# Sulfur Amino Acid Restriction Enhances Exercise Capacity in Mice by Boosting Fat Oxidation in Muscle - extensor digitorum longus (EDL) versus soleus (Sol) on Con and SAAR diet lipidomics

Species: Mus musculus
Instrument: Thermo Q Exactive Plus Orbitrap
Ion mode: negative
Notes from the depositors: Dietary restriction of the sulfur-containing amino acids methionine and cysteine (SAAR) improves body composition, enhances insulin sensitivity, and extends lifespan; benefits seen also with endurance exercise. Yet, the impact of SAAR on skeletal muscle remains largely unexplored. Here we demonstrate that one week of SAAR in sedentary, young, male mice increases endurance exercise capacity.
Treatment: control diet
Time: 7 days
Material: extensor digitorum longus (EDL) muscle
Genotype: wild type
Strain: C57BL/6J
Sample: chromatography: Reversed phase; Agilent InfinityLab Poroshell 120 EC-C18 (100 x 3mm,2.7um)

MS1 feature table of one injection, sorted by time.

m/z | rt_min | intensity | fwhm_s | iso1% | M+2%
341.109 | 5.57 | 5.2e5 | 60 | - | -
455.169 | 5.57 | 4.5e5 | 17 | - | -
221.025 | 5.57 | 2.8e5 | 24 | - | -
397.164 | 5.57 | 2.8e5 | 14 | - | -
297.869 | 5.57 | 2.1e5 | 27 | - | -
269.838 | 5.57 | 1.8e5 | 23 | - | -
482.188 | 5.59 | 2.1e5 | 23 | - | -
524.280 | 5.59 | 1.3e5 | 15 | - | -
483.201 | 5.62 | 7.6e5 | 34 | - | -
403.198 | 5.62 | 6.5e5 | 34 | - | -
469.185 | 5.62 | 4.7e5 | 31 | - | -
221.852 | 5.62 | 2.5e5 | 27 | - | -
219.855 | 5.62 | 1.7e5 | 24 | - | -
613.308 | 5.64 | 2.6e5 | 27 | - | -
485.198 | 5.64 | 2.4e5 | 32 | - | -
595.298 | 5.66 | 1.0e6 | 35 | - | -
451.256 | 5.66 | 3.2e5 | 35 | - | -
461.205 | 5.66 | 2.8e5 | 44 | - | -
541.286 | 5.66 | 1.7e5 | 20 | - | -
452.224 | 5.66 | 1.3e5 | 13 | - | -
291.989 | 5.69 | 1.0e6 | 41 | - | -
471.201 | 5.69 | 7.7e5 | 38 | - | -
409.164 | 5.69 | 5.9e5 | 31 | - | -
547.236 | 5.69 | 2.4e5 | 46 | - | -
411.160 | 5.69 | 2.1e5 | 34 | - | -
540.275 | 5.69 | 1.4e5 | 17 | - | -
491.215 | 5.71 | 2.2e5 | 42 | - | -
432.233 | 5.71 | 2.1e5 | 42 | - | -
203.799 | 5.71 | 1.6e5 | 38 | - | -
545.237 | 5.73 | 5.6e5 | 31 | - | -
473.197 | 5.73 | 2.8e5 | 38 | - | -
508.249 | 5.73 | 1.7e5 | 44 | - | -
391.199 | 5.76 | 2.4e5 | 31 | - | -
584.301 | 5.76 | 1.7e5 | 32 | - | -
245.140 | 5.76 | 1.6e5 | 17 | - | -
422.176 | 5.76 | 1.3e5 | 22 | - | -
481.185 | 5.78 | 3.8e5 | 38 | - | -
501.212 | 5.80 | 3.3e5 | 37 | - | -
377.219 | 5.80 | 3.3e5 | 34 | - | -
303.182 | 5.80 | 2.8e5 | 29 | - | -
